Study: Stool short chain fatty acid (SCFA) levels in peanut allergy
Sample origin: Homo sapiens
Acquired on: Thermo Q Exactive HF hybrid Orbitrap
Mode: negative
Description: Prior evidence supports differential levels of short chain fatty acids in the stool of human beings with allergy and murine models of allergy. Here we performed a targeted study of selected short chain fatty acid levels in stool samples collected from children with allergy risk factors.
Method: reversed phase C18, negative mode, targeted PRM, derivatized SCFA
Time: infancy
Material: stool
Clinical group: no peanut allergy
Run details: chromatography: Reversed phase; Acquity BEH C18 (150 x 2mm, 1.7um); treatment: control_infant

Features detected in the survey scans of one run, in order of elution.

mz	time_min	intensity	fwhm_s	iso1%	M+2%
176.8169	5.73	2.4e4	12	-	-
392.1414	5.73	1.8e4	5	-	-
228.9087	5.73	1.6e4	10	-	-
281.1089	5.73	1.6e4	5	-	-
236.0470	5.73	1.2e4	4	-	-
248.8874	5.73	9.0e3	3	-	-
407.9913	5.73	8.8e3	3	-	-
425.0794	5.73	6.0e3	2	-	-
420.8602	5.73	5.9e3	1	-	-
181.9373	5.73	5.5e3	5	-	-
429.1211	5.73	1.9e4	2	-	-
153.0631	5.73	1.7e4	5	-	-
285.0926	5.73	1.7e4	6	-	-
207.9839	5.73	1.2e4	10	-	-
243.9472	5.73	1.0e4	78	-	-
249.9641	5.73	1.0e4	13	-	-
333.9301	5.73	5.9e3	2	-	-
152.0458	5.73	2.5e4	5	-	-
300.9970	5.73	2.1e4	5	-	-
261.0691	5.73	1.8e4	5	-	-
320.8914	5.73	1.2e4	19	-	-
150.0189	5.73	1.1e4	4	-	-
279.0006	5.73	1.1e4	2	-	-
196.3165	5.73	1.1e4	2	-	-
305.0037	5.73	9.9e3	6	-	-
197.8389	5.73	8.7e3	2	-	-
179.0649	5.73	8.2e3	3	-	-
180.8124	5.73	7.9e3	11	-	-
249.0195	5.73	7.7e3	28	-	-
411.8555	5.73	6.9e3	2	-	-
288.9728	5.74	1.6e4	5	-	-
447.0533	5.74	1.5e4	4	-	-
174.9966	5.74	9.8e3	9	-	-
429.8606	5.74	6.8e3	3	-	-
406.9679	5.74	1.8e4	4	-	-
292.0251	5.74	1.7e4	3	-	-
338.9801	5.74	1.6e4	5	-	-
305.9941	5.74	1.5e4	6	-	-
197.8122	5.74	1.5e4	5	-	-
297.0013	5.74	1.4e4	6	-	-
234.0434	5.74	1.3e4	5	-	-
333.9672	5.74	1.1e4	5	-	-
295.9826	5.74	1.0e4	5	-	-
311.9936	5.74	8.6e3	3	-	-
175.9241	5.74	7.7e3	3	-	-
178.0586	5.74	7.3e3	4	-	-
456.1404	5.74	6.9e3	2	-	-
209.9204	5.75	1.7e4	3	-	-
262.0449	5.75	1.5e4	5	-	-
289.0243	5.75	1.4e4	3	-	-
177.0399	5.75	1.3e4	4	-	-
361.1354	5.75	1.1e4	3	-	-
196.3430	5.75	1.1e4	5	-	-
291.0078	5.75	9.7e3	2	-	-
173.9441	5.75	7.3e3	7	-	-
305.9184	5.75	7.2e3	3	-	-
225.0076	5.75	2.0e4	2	-	-
246.0752	5.75	1.7e4	12	-	-
151.0505	5.75	1.7e4	5	-	-
296.9681	5.75	1.4e4	7	-	-
207.0509	5.75	1.4e4	4	-	-
443.8662	5.75	1.1e4	55	-	-
259.0657	5.75	1.1e4	4	-	-
159.0656	5.75	1.0e4	13	-	-
292.0346	5.75	8.4e3	4	-	-
488.8296	5.75	8.2e3	31	-	-
164.0347	5.75	8.0e3	31	-	-
237.9246	5.76	1.6e4	6	-	-
318.9225	5.76	1.1e4	5	-	-
222.9836	5.76	9.2e3	6	-	-
323.9012	5.76	8.5e3	3	-	-
172.0277	5.76	8.1e3	4	-	-
298.9701	5.76	7.5e3	2	-	-
399.9579	5.76	1.3e4	5	-	-
271.0138	5.76	1.2e4	1	-	-
210.8974	5.76	9.8e3	4	-	-
433.8721	5.76	9.3e3	11	-	-
187.9416	5.76	9.0e3	4	-	-
209.9210	5.77	1.8e4	3	-	-
185.0063	5.77	1.0e4	9	-	-
372.9027	5.77	9.9e3	4	-	-
175.8868	5.77	8.2e3	2	-	-
284.0894	5.77	1.7e4	4	-	-
258.0566	5.77	1.2e4	7	-	-
288.9372	5.77	9.6e3	4	-	-
361.2240	5.77	9.3e3	3	-	-
251.8225	5.77	8.7e3	19	-	-
174.9153	5.77	8.6e3	1	-	-
201.8016	5.77	5.8e3	3	-	-
454.2583	5.78	2.4e4	2	-	-
322.8874	5.78	1.0e4	17	-	-
184.8968	5.78	7.4e3	10	-	-
153.0549	5.78	6.4e3	2	-	-
168.9053	5.78	6.2e3	4	-	-
332.0565	5.78	2.5e4	3	-	-
291.8656	5.78	1.3e4	30	-	-
218.9634	5.78	9.7e3	8	-	-
233.0045	5.78	9.5e3	17	-	-
157.0499	5.78	9.3e3	52	-	-
218.9823	5.78	8.5e3	16	-	-
